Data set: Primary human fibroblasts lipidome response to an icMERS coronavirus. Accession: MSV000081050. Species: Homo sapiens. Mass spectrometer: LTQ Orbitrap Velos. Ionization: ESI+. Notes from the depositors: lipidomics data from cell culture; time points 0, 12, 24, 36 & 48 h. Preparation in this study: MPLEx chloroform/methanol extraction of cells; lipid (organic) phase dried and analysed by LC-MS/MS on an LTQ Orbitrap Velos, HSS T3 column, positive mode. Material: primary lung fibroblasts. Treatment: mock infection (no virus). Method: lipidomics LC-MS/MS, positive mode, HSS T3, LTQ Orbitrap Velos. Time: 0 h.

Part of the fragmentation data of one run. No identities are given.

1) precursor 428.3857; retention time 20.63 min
203.1602, 155
208.8378, 92
220.1577, 514
269.2296, 75
270.2761, 164
275.2565, 125
285.1822, 302
309.3028, 298
316.3555, 114
318.9232, 619
341.1165, 999
354.3701, 79
359.1386, 203
365.4280, 474
368.4185, 99
371.1885, 104
382.4718, 109
383.3743, 516
393.2558, 76
402.1331, 93
410.3790, 410
411.3285, 702

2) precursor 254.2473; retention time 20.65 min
86.1133, 116
95.1137, 70
114.0660, 75
125.1143, 72
128.0716, 42
128.9350, 71
151.9121, 39
156.1205, 78
168.1936, 98
170.1768, 72
179.1017, 45
184.2195, 122
194.0833, 76
197.0251, 62
198.1541, 84
201.1735, 51
209.2283, 76
218.1647, 103
219.2576, 526
226.2301, 75
236.2003, 664
237.2140, 999

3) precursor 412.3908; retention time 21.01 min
91.0538, 808
95.9683, 429
98.8922, 379
104.8490, 392
112.9044, 447
128.9535, 390
132.0204, 381
135.1783, 456
147.1136, 531
221.7471, 381
242.0944, 999
294.9495, 343
301.1390, 783
308.2264, 371

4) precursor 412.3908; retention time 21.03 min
167.1023, 117
284.2317, 63
290.2050, 60
301.3190, 133
307.2910, 143
313.3173, 86
321.2828, 109
325.2616, 73
327.1506, 60
335.3003, 112
348.6933, 123
349.4145, 321
352.2633, 419
353.1749, 115
354.4282, 65
355.2112, 106
365.3825, 263
367.3941, 382
370.2299, 102
394.3307, 606
395.3725, 999
403.7260, 112

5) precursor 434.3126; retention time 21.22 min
135.1387, 75
205.1222, 75
211.0526, 93
296.2633, 213
313.3051, 133
319.7986, 77
321.0468, 128
323.0181, 267
325.0207, 294
345.6602, 89
371.1837, 81
372.1910, 119
374.4252, 146
375.2719, 112
376.4253, 264
377.3983, 110
378.1470, 75
391.1729, 115
400.4014, 75
416.4224, 999
417.4111, 733
423.6604, 74

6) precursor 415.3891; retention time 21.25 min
109.1005, 81
128.9537, 194
167.1040, 999
271.1294, 101
288.0676, 87
296.2942, 107
326.9681, 103
341.3386, 72
344.9753, 151
359.1764, 263

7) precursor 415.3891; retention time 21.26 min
142.1221, 193
167.1436, 55
196.2175, 38
209.2527, 29
210.2267, 151
212.2669, 176
224.2570, 62
226.2619, 145
228.2460, 86
233.2647, 45
287.2945, 36
293.1595, 42
331.1722, 31
335.3475, 336
352.3622, 999
359.2976, 236
379.4500, 35
381.4531, 90
397.3683, 389
398.3949, 155
399.3851, 40
406.9305, 28

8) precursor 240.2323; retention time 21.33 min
81.0995, 89
86.0812, 656
100.0936, 661
113.0655, 85
124.0441, 121
126.0106, 123
127.9001, 126
132.9877, 75
143.0647, 75
150.1466, 76
164.1151, 224
166.1575, 109
167.9338, 169
169.1399, 126
178.0862, 70
181.0643, 689
195.1879, 429
196.1986, 116
198.0604, 171
205.2130, 228
222.1583, 957
223.1368, 999

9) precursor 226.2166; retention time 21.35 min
72.0583, 251
86.0477, 605
94.9816, 71
100.0279, 312
109.0882, 84
122.0444, 70
127.0777, 130
138.1131, 76
141.0677, 107
149.0253, 225
166.1387, 619
167.2002, 249
173.1358, 371
180.1159, 71
183.0003, 109
184.1122, 191
184.9585, 62
191.1884, 190
194.1874, 69
198.2401, 120
208.1475, 999
209.2100, 636

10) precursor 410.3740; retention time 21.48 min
125.0871, 10
130.0731, 15
280.2993, 14
282.3141, 30
309.0891, 22
322.3784, 10
350.3719, 999
351.3525, 26
352.4299, 283
364.4174, 19
365.4202, 53
369.2766, 48
391.4110, 24

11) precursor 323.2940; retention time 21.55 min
95.0852, 284
97.1007, 96
99.0799, 114
105.0332, 221
109.1010, 655
111.1171, 144
121.1010, 186
123.1168, 999
135.1161, 128
137.1324, 215
149.1323, 199
151.1479, 295
163.1480, 118
165.1642, 147
177.1639, 165
191.1794, 285
265.2518, 428
281.2842, 254
287.2744, 111
305.2462, 96
305.2818, 324
323.2961, 884

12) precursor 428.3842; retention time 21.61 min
269.2413, 162
270.2215, 221
287.2233, 85
309.3566, 114
315.3530, 110
316.3389, 126
318.9497, 464
325.3327, 62
327.3789, 75
341.1611, 999
355.2229, 63
359.0678, 143
365.2990, 813
368.3373, 128
370.4418, 103
371.2403, 86
383.3968, 657
384.4099, 91
393.3900, 85
401.4055, 71
410.3664, 294
411.4016, 617

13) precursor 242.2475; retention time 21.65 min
86.1144, 58
88.1062, 36
144.1592, 59
149.1066, 25
153.0421, 68
154.1150, 38
156.8351, 175
159.1539, 27
169.1560, 369
182.1528, 308
183.1311, 94
184.1902, 119
184.9586, 62
195.9410, 146
197.1790, 490
198.1078, 56
199.1700, 52
200.2257, 442
201.0324, 144
224.0340, 794
225.1068, 999
237.2811, 33

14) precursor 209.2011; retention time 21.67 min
81.1065, 15
95.1047, 14
97.1366, 30
107.0696, 43
109.0919, 52
123.1169, 32
125.9011, 27
135.0559, 53
136.8582, 30
139.1452, 77
149.1197, 141
150.0560, 34
151.1198, 62
152.1582, 19
153.1106, 58
163.1895, 225
165.1158, 25
166.1488, 103
173.1868, 23
182.0316, 375
191.1602, 999

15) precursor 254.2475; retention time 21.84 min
81.0622, 79
86.1038, 236
100.1308, 460
111.0827, 131
112.0558, 132
125.0118, 88
128.8832, 267
134.0255, 92
137.1309, 85
152.1376, 81
161.0039, 79
169.1953, 97
170.1658, 104
181.0481, 148
183.1959, 96
184.2000, 123
194.1658, 99
195.1434, 316
218.2555, 178
219.2656, 252
236.2115, 999
237.2947, 459

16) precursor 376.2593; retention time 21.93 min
173.1770, 75
208.0153, 92
209.0960, 165
222.1125, 127
255.1777, 73
271.2728, 79
274.1795, 89
292.0629, 261
293.1528, 602
294.2472, 129
302.2309, 328
313.2974, 233
317.3047, 89
319.3268, 84
320.2167, 279
334.2230, 108
341.2345, 94
345.2865, 79
348.3734, 161
358.3871, 999
359.1753, 698
368.2990, 105

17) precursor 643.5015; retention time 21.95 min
377.4187, 23
378.3890, 49
445.4050, 126
475.4441, 42
489.4630, 41
490.5702, 13
501.5419, 38
514.5179, 13
531.4593, 999
532.4496, 12
557.5206, 199
570.6052, 12
587.6615, 26
613.5586, 25
625.5587, 15

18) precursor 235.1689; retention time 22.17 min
109.0074, 142
111.1099, 52
118.0871, 610
123.1014, 158
132.9639, 81
135.0818, 119
137.1205, 283
139.0850, 70
146.9011, 23
149.1013, 48
150.9988, 325
167.0840, 47
175.1431, 55
179.2092, 484
180.1299, 41
189.1539, 128
190.2159, 37
191.1901, 28
193.0876, 265
195.0144, 31
217.1090, 999
218.1976, 45

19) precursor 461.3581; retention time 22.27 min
123.0717, 84
345.2496, 82
348.4149, 413
349.4105, 185
359.2741, 63
374.4092, 114
397.3358, 66
400.3211, 78
401.3286, 207
402.2154, 122
403.2706, 147
405.3358, 187
415.3686, 99
416.3190, 199
417.4749, 213
418.3307, 737
419.3376, 108
425.4895, 65
429.3904, 93
443.3160, 999
444.3813, 284
452.9108, 109

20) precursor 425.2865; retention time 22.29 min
149.1264, 40
177.1943, 48
225.2688, 42
226.1228, 68
233.1659, 41
253.2755, 70
267.3001, 45
283.2631, 78
293.3433, 181
303.3608, 160
313.2942, 103
327.3846, 49
337.2038, 44
347.3221, 67
365.3711, 359
367.3847, 138
369.3570, 77
380.3767, 68
389.4574, 54
390.4386, 65
407.4165, 999
408.4006, 246

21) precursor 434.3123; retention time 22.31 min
204.9343, 116
210.9464, 108
212.9781, 66
295.1339, 98
322.7856, 603
324.9695, 86
347.3773, 95
349.3088, 594
371.3537, 114
374.4051, 117
375.3224, 87
376.4141, 418
378.4389, 94
388.4126, 101
389.2717, 79
390.3427, 78
398.4319, 89
399.3839, 140
402.3923, 138
415.2233, 85
416.4286, 999
417.4087, 421

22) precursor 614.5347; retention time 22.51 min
140.0639, 27
363.3141, 28
389.4353, 11
460.4805, 112
475.4671, 478
476.4962, 20
501.4998, 86
502.4922, 999
503.4824, 50
542.6012, 19
597.6271, 20
599.5931, 28

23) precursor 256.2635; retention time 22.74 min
83.0078, 49
85.1129, 85
97.0294, 43
100.0987, 40
161.1940, 80
163.1947, 29
170.1368, 100
171.0724, 105
172.2063, 38
184.0866, 49
186.1062, 92
196.1649, 403
197.2252, 84
201.1504, 115
209.1811, 37
210.2116, 111
211.1862, 33
212.0569, 138
215.1087, 55
221.1794, 96
238.1714, 999
239.1713, 407

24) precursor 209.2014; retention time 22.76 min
92.8622, 23
121.0237, 58
133.0939, 57
135.0979, 248
137.1192, 24
147.1479, 20
148.9821, 103
150.0947, 51
151.0787, 137
152.0964, 40
153.0990, 44
154.8368, 32
163.1259, 201
165.0652, 92
166.0951, 77
167.1392, 293
168.0413, 58
177.1298, 62
180.9155, 132
191.1268, 999
192.1459, 78
209.2037, 54

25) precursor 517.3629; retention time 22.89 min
233.1247, 107
263.2552, 105
347.3824, 109
375.3120, 111
385.2440, 108
417.3859, 104
425.5172, 134
432.2304, 127
433.2265, 116
441.1614, 153
445.6913, 131
457.3982, 108
459.3324, 291
471.3715, 149
472.4783, 144
473.5395, 328
475.1989, 240
481.5586, 117
483.4883, 125
485.5572, 104
499.4201, 999
500.5417, 261

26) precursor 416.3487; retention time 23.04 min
149.0735, 122
188.1229, 96
225.2580, 109
228.2656, 94
271.2767, 106
294.2962, 96
295.2891, 89
310.2024, 167
313.3870, 94
314.7021, 106
319.3669, 165
333.8399, 188
353.3270, 173
357.3985, 181
358.3345, 168
359.1638, 102
360.3643, 299
361.2611, 179
371.4226, 798
373.1806, 151
381.4326, 443
399.4517, 999

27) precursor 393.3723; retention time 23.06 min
109.0106, 103
123.0742, 68
137.0417, 32
149.1198, 41
151.1015, 167
163.2112, 27
165.1554, 39
191.2141, 82
193.1780, 62
233.2555, 99
237.1667, 29
251.2574, 50
269.2926, 38
271.2740, 31
280.0926, 27
305.3071, 39
335.4136, 29
337.2315, 40
347.3740, 47
357.4016, 104
375.4010, 999
376.3337, 421

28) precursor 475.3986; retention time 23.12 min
209.1745, 31
291.2653, 15
321.2738, 218
322.3069, 22
363.3033, 999
364.2927, 88
403.4038, 71
419.2603, 36
457.4304, 30
460.4016, 173
461.4129, 36

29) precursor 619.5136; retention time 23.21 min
250.1642, 21
307.2610, 18
353.3443, 29
395.2386, 365
396.3029, 77
465.4594, 50
478.3468, 17
507.4612, 999
508.4299, 193
534.0924, 32
535.4790, 18
548.5399, 21
556.5632, 17
559.2787, 24
561.5080, 16
574.5364, 71
575.5822, 17
583.8889, 22
601.4969, 74
602.3587, 65
603.4344, 28
604.6085, 16

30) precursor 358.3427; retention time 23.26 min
95.0293, 241
121.0727, 244
130.9275, 201
138.1255, 253
163.8271, 197
254.1486, 258
267.7429, 254
277.0518, 275
280.2997, 770
297.2981, 999
298.3081, 405
302.1863, 595
303.0776, 738
346.3594, 250

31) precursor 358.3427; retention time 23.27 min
138.0104, 86
139.0990, 134
181.1136, 83
186.1553, 107
188.0615, 88
231.1829, 75
260.1182, 79
268.2715, 92
272.3108, 195
291.1244, 78
295.3520, 76
297.2720, 370
298.3618, 446
300.2747, 76
302.2055, 444
303.1412, 195
312.3512, 102
313.3033, 265
330.2477, 143
340.3510, 999
341.2906, 697
350.1108, 179

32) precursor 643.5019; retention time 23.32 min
106.0692, 28
128.9532, 37
140.1067, 400
154.1231, 31
223.1294, 28
264.7995, 34
291.1913, 100
377.2532, 215
378.2617, 149
383.1856, 31
417.3247, 70
430.2922, 64
445.3156, 999
458.3191, 29
475.3134, 119
489.3791, 183
490.3871, 53
501.3792, 68
529.4504, 48
531.3740, 86
557.4404, 319
643.4946, 175

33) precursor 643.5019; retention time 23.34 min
344.3522, 30
378.4107, 142
445.4424, 133
460.5341, 50
475.4095, 232
489.7156, 39
490.4836, 314
501.5009, 87
516.5574, 37
531.3812, 999
556.6078, 52
557.5696, 735
558.4898, 73
570.6637, 38
583.4462, 28
585.3947, 63
587.5225, 193
599.0781, 31
613.6074, 212
625.6843, 76
626.5749, 93
634.9610, 46

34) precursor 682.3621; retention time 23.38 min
393.0859, 39
525.1797, 167
581.2419, 999
637.3047, 534

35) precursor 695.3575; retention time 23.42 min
320.3383, 219
323.3615, 187
377.2749, 138
546.4786, 159
558.4709, 163
565.7776, 192
580.7227, 143
593.6096, 293
597.8483, 140
603.9188, 147
610.5426, 192
618.6749, 211
619.6302, 145
632.3835, 284
635.7167, 706
646.7119, 195
658.6157, 144
664.4209, 171
676.7029, 277
677.6931, 999
678.5188, 276
686.5510, 377

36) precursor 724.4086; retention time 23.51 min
285.3262, 229
311.7083, 239
485.5184, 207
591.1930, 385
611.4719, 274
612.6997, 217
627.7855, 228
635.5897, 249
637.3427, 482
638.3444, 232
639.2258, 230
640.3428, 355
648.9179, 375
664.5901, 233
665.4703, 499
666.6249, 278
671.1948, 323
680.5422, 382
690.6190, 545
694.9681, 338
706.6558, 999
707.5857, 523

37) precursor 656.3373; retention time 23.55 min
91.9008, 41
202.0678, 43
244.8823, 47
271.7807, 41
286.0890, 49
292.2019, 231
293.2047, 155
300.3099, 45
317.7889, 49
376.2592, 840
377.2621, 999
401.2139, 56
415.1172, 50
526.3660, 62
527.3688, 148
583.2517, 64
597.1553, 41
611.4235, 757

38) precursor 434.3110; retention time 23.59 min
135.0604, 34
220.0915, 40
272.2085, 63
291.2066, 275
308.3104, 85
321.0138, 57
322.3376, 68
323.0132, 159
324.0753, 39
324.9771, 30
350.1737, 42
374.4604, 51
375.4630, 86
376.3761, 82
377.2492, 29
378.3205, 125
389.3414, 81
392.3565, 43
398.4406, 62
416.4140, 330
417.3875, 999
425.2618, 36

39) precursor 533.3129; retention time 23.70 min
109.9921, 429
119.8988, 368
123.0827, 372
128.9533, 543
177.9973, 517
204.2040, 422
210.9579, 338
219.8284, 336
239.9144, 385
264.3013, 385
294.3144, 360
321.9980, 434
359.7953, 312
359.8212, 357
391.3250, 455
392.3252, 999
419.1281, 405

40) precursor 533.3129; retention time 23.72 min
327.1987, 86
384.3447, 141
391.4349, 216
392.4695, 346
411.3008, 108
417.4250, 78
419.4162, 102
420.4406, 249
433.4417, 110
436.7910, 77
444.3101, 159
451.2287, 85
475.3315, 229
488.5558, 86
489.5641, 193
491.3958, 94
505.5296, 78
514.8415, 101
515.4529, 999
516.4358, 405
524.8392, 581
526.2316, 179

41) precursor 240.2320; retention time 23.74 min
121.1447, 107
133.9696, 279
141.1115, 105
149.0992, 164
154.1365, 219
155.0271, 320
163.0349, 299
164.1706, 200
165.0527, 337
169.1454, 183
180.1288, 893
181.0901, 866
182.1439, 145
183.0916, 518
194.2149, 351
195.1071, 596
196.1448, 129
198.1424, 111
199.1142, 110
212.1747, 147
222.1627, 999
223.0953, 873

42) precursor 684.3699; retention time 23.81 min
355.1975, 175
401.2411, 59
429.2135, 626
543.5638, 63
546.4507, 114
566.6244, 59
569.6030, 182
587.4350, 80
597.5991, 129
599.1636, 73
610.4853, 135
611.6014, 70
624.4936, 116
625.5570, 165
626.5331, 156
638.5259, 161
639.4317, 999
641.2341, 95
649.5944, 78
666.6403, 252
667.4932, 224
675.7537, 117

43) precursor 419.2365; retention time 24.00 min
117.0119, 322
121.0165, 13
129.1095, 10
167.1628, 18
181.0470, 34
193.0856, 206
195.0661, 14
219.1247, 71
221.1346, 500
296.3698, 10
297.2094, 999
297.8558, 10
323.2186, 26
341.3259, 23
359.3521, 11
363.2264, 45
401.3488, 102

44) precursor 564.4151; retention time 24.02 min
424.3863, 18
462.5366, 26
480.4952, 999
481.4609, 177
508.4607, 440
509.4347, 53
546.4456, 49
547.4277, 30

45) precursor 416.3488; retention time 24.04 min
123.0708, 61
183.2090, 66
235.1116, 83
283.2779, 999
287.2416, 63
297.3113, 481
313.2239, 88
331.4059, 94
333.1530, 77
339.3904, 125
342.3495, 102
356.2454, 183
357.2557, 204
370.4172, 68
371.4256, 421
380.4627, 77
381.3789, 108
388.3270, 125
390.8876, 90
398.3837, 457
399.3409, 700
400.0065, 70

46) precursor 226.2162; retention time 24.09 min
86.0817, 318
94.0520, 79
98.1241, 95
123.1025, 172
125.0992, 70
127.0876, 103
128.9222, 63
135.0953, 46
136.0304, 134
138.0565, 191
141.1240, 260
150.1875, 45
154.1131, 136
166.1094, 641
167.1204, 475
168.1624, 171
173.1707, 86
180.1697, 61
192.1947, 121
194.1513, 72
208.0923, 999
209.1624, 199

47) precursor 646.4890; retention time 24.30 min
380.3204, 14
422.4349, 59
429.3893, 15
475.4981, 64
487.4214, 19
492.4868, 59
518.5648, 26
533.6950, 49
534.4106, 999
535.3425, 42
541.5446, 99
574.5281, 31
585.6570, 26
599.5392, 133
600.6968, 39
602.4977, 13
603.4916, 12
628.4532, 19
629.5591, 17
631.5450, 196
632.5587, 37
637.6985, 23

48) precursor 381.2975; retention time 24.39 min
112.9302, 211
123.1105, 34
127.0115, 275
137.0722, 36
195.1181, 45
205.1979, 38
223.1757, 46
259.1933, 49
269.2118, 60
277.2589, 265
289.2177, 46
307.2381, 75
319.3126, 58
321.3423, 127
323.3624, 87
325.1307, 57
335.4108, 111
345.2598, 98
349.3515, 61
350.2979, 45
363.3271, 999
364.2365, 49

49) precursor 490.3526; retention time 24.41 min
256.1392, 10
328.0810, 12
347.1339, 158
378.3666, 20
395.2495, 12
416.3755, 15
417.2436, 24
430.4853, 10
431.4914, 18
433.2957, 22
434.2592, 84
445.4071, 124
455.3751, 13
472.4882, 168
473.3600, 999

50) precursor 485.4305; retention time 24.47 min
267.2004, 156
341.3107, 216
359.0877, 305
360.3345, 127
396.1777, 153
400.1917, 267
401.4157, 382
410.0038, 201
422.3953, 187
423.3784, 160
425.3918, 245
427.4588, 364
428.5142, 135
429.2997, 375
440.4130, 265
441.4252, 213
442.3012, 147
443.3483, 212
449.3841, 168
467.3055, 999
468.4008, 482
477.0622, 210

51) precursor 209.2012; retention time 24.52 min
121.0726, 86
123.0740, 140
137.1439, 125
139.0984, 48
148.1659, 42
149.1361, 173
150.0427, 43
151.1444, 69
163.1664, 82
164.0602, 17
165.1978, 86
167.1721, 56
167.9990, 37
179.1452, 16
181.0316, 177
191.1671, 999
193.0413, 52

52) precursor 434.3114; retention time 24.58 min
98.9839, 220
125.0000, 175
128.9533, 128
181.1911, 51
184.0735, 143
192.0290, 304
210.9508, 62
235.9808, 60
280.2998, 125
352.3204, 999
376.2584, 202
402.3058, 55

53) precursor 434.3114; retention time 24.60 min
192.0272, 395
280.3491, 137
289.3266, 109
304.2469, 298
320.9400, 201
322.0142, 139
322.9665, 501
325.0366, 157
349.4125, 101
352.4277, 721
353.3998, 204
374.3984, 239
375.3619, 187
376.3979, 405
388.4461, 93
389.4636, 212
399.2300, 552
402.3597, 96
415.6735, 192
416.4027, 999
417.3299, 311
425.3962, 189

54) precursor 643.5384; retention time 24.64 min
137.9165, 21
348.3746, 76
460.4084, 988
461.4679, 49
503.7503, 26
504.4534, 238
523.5209, 16
530.7518, 106
531.5439, 999
532.5367, 34
541.3339, 17
582.7458, 14
583.6442, 31
585.1756, 25
597.6760, 13
598.5153, 53
599.2064, 20
615.5996, 462
616.5853, 40
625.4991, 64
626.4850, 228
627.1291, 18

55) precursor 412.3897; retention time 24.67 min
149.0978, 43
167.0749, 64
231.2047, 67
255.2054, 77
257.2195, 48
269.1998, 43
287.2455, 82
291.1269, 38
299.2596, 34
315.3033, 38
335.3012, 254
350.3691, 49
352.4163, 110
353.4116, 999
355.0637, 73
357.2889, 200
367.2891, 283
368.4307, 92
371.3718, 44
385.3218, 43
395.4226, 522
396.4314, 61

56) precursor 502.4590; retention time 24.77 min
140.0417, 64
251.2191, 36
277.3033, 17
363.3638, 395
389.4165, 88
390.4055, 999
391.2791, 12
485.5829, 15

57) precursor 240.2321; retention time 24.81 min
123.1133, 74
134.0646, 189
135.1222, 66
141.1791, 295
144.8566, 66
149.1933, 103
150.1399, 174
164.0952, 88
167.0618, 138
169.0104, 150
170.0780, 84
180.2157, 379
181.0668, 534
194.1721, 257
195.1070, 166
198.0939, 165
199.0987, 121
208.1896, 109
217.1983, 68
222.2443, 999
223.2492, 830
224.0474, 67

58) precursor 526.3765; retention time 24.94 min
167.9421, 17
184.0033, 140
184.9956, 69
186.0767, 37
463.4908, 14
465.2990, 411
466.3352, 20
506.5244, 35
507.4977, 15
508.4496, 999
509.4010, 53
517.6743, 11

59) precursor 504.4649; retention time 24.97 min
120.9656, 15
140.1433, 108
141.1466, 55
195.0025, 9
251.1973, 9
341.3042, 48
363.3227, 26
364.3257, 66
365.3289, 28
390.3352, 59
391.3367, 139
392.3399, 42
443.2526, 26
461.2634, 197
504.4642, 999

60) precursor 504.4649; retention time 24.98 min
140.0065, 36
141.0561, 16
198.9857, 14
251.1453, 14
252.2452, 17
278.2773, 13
363.3330, 94
364.3518, 227
365.3338, 92
381.3801, 14
389.6764, 20
390.3605, 209
391.3769, 582
392.3802, 232
443.3111, 999
444.2734, 26
445.2644, 14
459.4438, 16
461.3113, 907
462.3189, 30
486.4156, 209
487.4142, 27

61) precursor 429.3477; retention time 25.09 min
208.8408, 63
219.0808, 122
309.3756, 104
310.3681, 255
311.2919, 66
318.9861, 536
327.2505, 486
341.0921, 651
342.0315, 166
356.2565, 72
359.1089, 118
366.2693, 75
369.3724, 195
371.3051, 67
373.3987, 482
374.3423, 72
384.3911, 119
387.4247, 204
402.1429, 57
411.3428, 435
412.3685, 999
413.3580, 289

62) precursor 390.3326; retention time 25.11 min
123.9821, 68
132.1485, 72
140.0172, 429
163.0903, 88
185.0425, 85
208.1170, 94
251.2220, 383
277.2150, 390
305.1223, 98
306.2295, 122
307.1895, 88
315.3905, 69
317.3403, 94
323.7387, 87
330.2667, 169
332.3493, 109
345.2561, 104
346.2948, 92
348.3369, 104
349.2100, 96
372.3834, 999
373.3341, 358

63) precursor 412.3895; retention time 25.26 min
136.9810, 50
187.0497, 42
231.1720, 52
280.2993, 78
301.1909, 104
338.3400, 49
349.4258, 60
352.3788, 552
353.1322, 73
354.2982, 99
355.1676, 49
356.3456, 413
357.3534, 60
366.3581, 59
367.2890, 380
369.4030, 47
371.3936, 47
376.3099, 100
377.3694, 48
382.2980, 84
394.4068, 999
395.4262, 244
